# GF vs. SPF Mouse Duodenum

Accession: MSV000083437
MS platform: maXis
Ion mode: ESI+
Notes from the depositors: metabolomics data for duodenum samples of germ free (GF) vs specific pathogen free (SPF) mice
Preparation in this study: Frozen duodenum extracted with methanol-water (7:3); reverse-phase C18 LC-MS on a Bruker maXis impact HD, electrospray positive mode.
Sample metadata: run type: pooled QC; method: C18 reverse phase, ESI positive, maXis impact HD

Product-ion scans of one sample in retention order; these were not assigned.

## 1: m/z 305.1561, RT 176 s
131.0150 16 | 149.0106 8 | 151.0119 10 | 154.9999 8 | 167.0035 11 | 169.0158 9
187.9490 10 | 206.0370 9 | 220.9194 8 | 249.1317 7 | 281.0248 7 | 297.8614 8
303.1784 9 | 305.1573 100

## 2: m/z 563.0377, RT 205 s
108.0480 7 | 156.0146 16 | 157.0182 6 | 271.0298 18 | 293.0136 100 | 294.0163 10
295.0073 8 | 308.9815 7 | 309.9828 4 | 311.0234 9 | 344.9983 12 | 346.9962 5
363.0109 10 | 364.0194 4

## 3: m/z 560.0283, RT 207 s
151.9902 2 | 156.0135 16 | 157.0205 2 | 271.0326 23 | 272.0355 6 | 273.0324 4
275.0350 2 | 277.7597 2 | 293.0131 100 | 294.0141 5 | 311.0227 13 | 326.9857 3
485.9516 3 | 503.9590 3

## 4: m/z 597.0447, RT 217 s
93.0492 10 | 106.0830 8 | 108.0492 8 | 136.0383 9 | 148.0528 9 | 184.0095 55
299.0286 100 | 299.8307 8 | 300.0253 16 | 301.0191 13 | 339.1445 8 | 368.8641 8
399.9709 11 | 414.8722 8

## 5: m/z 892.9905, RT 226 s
285.0182 100 | 287.0185 26 | 306.9978 21 | 307.9978 13 | 309.0007 21 | 322.9767 21
328.9851 14 | 468.7371 14 | 513.7078 13 | 606.9720 14 | 607.9898 19 | 624.9929 68
626.9929 14 | 627.9800 14

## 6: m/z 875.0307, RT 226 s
285.0215 7 | 307.0038 100 | 307.3602 3 | 308.0048 13 | 309.0000 33 | 310.0054 7
325.0110 5 | 326.0174 4 | 327.0119 4 | 420.9675 3 | 446.9943 3 | 591.0143 4
592.9987 4 | 626.9795 5

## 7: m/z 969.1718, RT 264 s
104.1083 6 | 311.0811 26 | 312.0786 10 | 333.0609 14 | 334.0581 6 | 355.0468 19
385.0406 7 | 513.5568 10 | 659.0999 100 | 659.1794 12 | 660.1032 41 | 660.2263 6
661.1027 16 | 662.1023 8

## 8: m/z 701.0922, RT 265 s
139.0429 6 | 156.0136 6 | 238.9129 8 | 260.8820 7 | 323.6819 6 | 333.0631 78
334.0711 7 | 351.0676 6 | 355.0450 100 | 356.0454 17 | 357.0399 10 | 389.1906 7
661.1055 8 | 681.0801 6

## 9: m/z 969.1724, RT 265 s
311.0814 38 | 312.0811 8 | 333.0582 33 | 355.0434 19 | 385.0445 10 | 512.8836 8
513.0712 8 | 639.5363 8 | 659.0989 100 | 660.0998 41 | 661.0988 21 | 662.0953 10
681.0632 10 | 784.9997 8

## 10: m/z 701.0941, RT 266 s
157.0818 6 | 320.3111 5 | 333.0627 60 | 335.0562 6 | 355.0441 100 | 355.0967 12
356.0516 11 | 357.0352 9 | 373.0595 7 | 391.0244 6 | 456.9894 6 | 534.2420 6
659.0948 7 | 681.0745 8

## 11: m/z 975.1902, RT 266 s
311.0815 14 | 333.0612 20 | 334.0586 4 | 349.0478 4 | 355.0446 100 | 355.0983 4
356.0465 12 | 357.0414 5 | 358.0479 4 | 659.0900 5 | 665.1169 7 | 666.1213 3
681.0507 4 | 695.1429 3

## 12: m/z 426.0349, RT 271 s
54.9862 10 | 92.0541 38 | 106.0583 10 | 108.0474 27 | 108.0682 9 | 149.1781 10
156.0134 100 | 156.0857 9 | 183.0946 23 | 218.8267 9 | 247.0561 15 | 275.0587 11
315.1383 10 | 332.2244 9

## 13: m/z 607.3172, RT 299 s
69.0460 4 | 100.9486 4 | 105.0727 7 | 117.0734 4 | 155.0895 4 | 178.9734 4
191.0884 6 | 233.1335 17 | 278.1026 4 | 278.1916 100 | 279.1942 28 | 280.1960 8
331.0699 4 | 341.0507 4

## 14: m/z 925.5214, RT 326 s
120.9680 17 | 136.0800 14 | 200.1423 15 | 209.0928 17 | 317.2169 16 | 337.2740 21
338.2786 16 | 441.1979 15 | 474.2672 15 | 480.2296 15 | 552.0880 15 | 591.3275 14
922.0125 100 | 923.0119 15

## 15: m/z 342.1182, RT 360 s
212.1053 6 | 268.0982 100 | 269.1012 11 | 270.1030 9 | 298.0766 5 | 305.0785 5
314.0875 8 | 316.0825 7 | 319.0961 5 | 328.1015 20 | 332.0557 8 | 333.1077 17
334.0971 8 | 342.1172 14

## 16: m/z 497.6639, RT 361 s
268.0973 44 | 327.0799 16 | 328.0828 12 | 336.1274 8 | 337.1230 9 | 341.0997 100
342.0990 70 | 343.0936 20 | 344.0960 9 | 370.0668 13 | 386.0698 14 | 389.0792 12
398.0955 8 | 468.0667 8

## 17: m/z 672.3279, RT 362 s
268.0978 100 | 269.1005 25 | 270.1028 4 | 286.1071 7 | 314.1380 57 | 315.1429 10
316.1404 5 | 336.1208 4

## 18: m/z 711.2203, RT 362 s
336.1205 41 | 337.1318 7 | 346.0964 6 | 388.0749 5 | 398.0904 82 | 399.0945 24
400.0928 10 | 416.1009 100 | 417.1049 47 | 418.0598 5 | 418.1058 10 | 419.0982 5
584.6412 5 | 711.2150 9

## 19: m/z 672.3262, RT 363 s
251.1689 6 | 268.0966 100 | 268.1345 7 | 269.0995 25 | 286.1044 12 | 287.1093 7
314.0910 6 | 314.1389 62 | 315.1373 19 | 336.1195 28 | 337.1225 7 | 434.2562 7
450.0682 6 | 654.3760 8

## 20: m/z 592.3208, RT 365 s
78.9082 12 | 104.1084 14 | 191.0913 15 | 218.1069 11 | 278.1890 47 | 279.0356 16
279.1985 14 | 297.1414 12 | 324.1437 11 | 336.1195 100 | 337.1211 34 | 354.7571 11
427.0087 13 | 454.7785 11

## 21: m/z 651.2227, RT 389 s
137.0767 6 | 164.9347 9 | 265.7728 6 | 287.2206 6 | 336.1193 22 | 336.2151 6
337.1058 100 | 338.1111 27 | 339.1120 9 | 376.1653 6 | 384.9718 6 | 399.1447 6
468.0156 6 | 557.0786 6

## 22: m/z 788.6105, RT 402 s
147.0567 11 | 166.0572 9 | 184.0748 100 | 185.0824 10 | 290.8669 8 | 378.9770 9
398.8347 9 | 426.4055 10 | 433.1929 10 | 474.9125 9 | 532.8426 10 | 583.0234 10
606.5518 9 | 786.6152 12

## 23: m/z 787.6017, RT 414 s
82.0895 10 | 111.1287 13 | 183.9024 11 | 184.0758 100 | 185.0780 13 | 244.8737 10
362.2357 11 | 452.2387 12 | 580.9800 11 | 605.5272 16 | 606.5588 11 | 690.6855 11
726.6079 11 | 728.6455 11

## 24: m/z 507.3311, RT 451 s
101.0647 17 | 142.9543 14 | 164.9348 22 | 189.0930 12 | 196.9719 14 | 257.1176 13
269.7413 12 | 277.1568 13 | 322.9538 12 | 323.0860 12 | 386.2056 13 | 403.2301 13
405.2003 12 | 507.3264 100

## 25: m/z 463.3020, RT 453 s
111.0451 10 | 120.0799 7 | 147.1243 12 | 156.0885 9 | 191.9160 9 | 195.0765 9
290.9214 9 | 293.2485 8 | 309.1824 8 | 322.8786 8 | 337.2183 8 | 363.2963 9
367.8800 9 | 463.3007 100

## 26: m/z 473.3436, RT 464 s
124.0525 11 | 164.9295 10 | 187.0265 11 | 233.0609 11 | 251.0496 9 | 252.2700 10
292.1804 11 | 304.1765 9 | 325.1792 9 | 334.8422 9 | 345.1193 10 | 374.2283 10
470.2456 14 | 473.3435 100

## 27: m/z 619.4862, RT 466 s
138.0605 9 | 190.0589 11 | 274.0741 10 | 314.9375 10 | 319.2323 11 | 319.7036 9
321.2399 100 | 322.2411 21 | 323.2239 11 | 323.3178 10 | 329.1630 9 | 335.2133 9
401.2321 12 | 524.6151 10

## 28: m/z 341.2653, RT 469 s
93.0739 12 | 95.0898 21 | 98.9849 10 | 105.0820 12 | 106.0889 18 | 107.1294 14
147.1190 12 | 151.0752 12 | 174.1212 11 | 184.0720 11 | 193.0489 11 | 223.0753 12
296.2965 12 | 341.2663 100

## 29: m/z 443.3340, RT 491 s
131.0925 8 | 135.1194 10 | 142.9445 8 | 164.9217 11 | 172.9929 10 | 174.1320 9
200.9980 11 | 202.9671 10 | 233.2356 11 | 293.2175 10 | 312.1637 9 | 340.1921 9
390.7260 9 | 443.3332 100

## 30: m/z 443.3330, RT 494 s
93.0762 14 | 101.0667 10 | 113.1370 12 | 120.0953 14 | 123.1180 11 | 135.1173 11
142.9562 11 | 239.1750 11 | 241.0693 10 | 253.2152 11 | 328.1688 10 | 329.1165 12
441.2946 18 | 443.3359 100
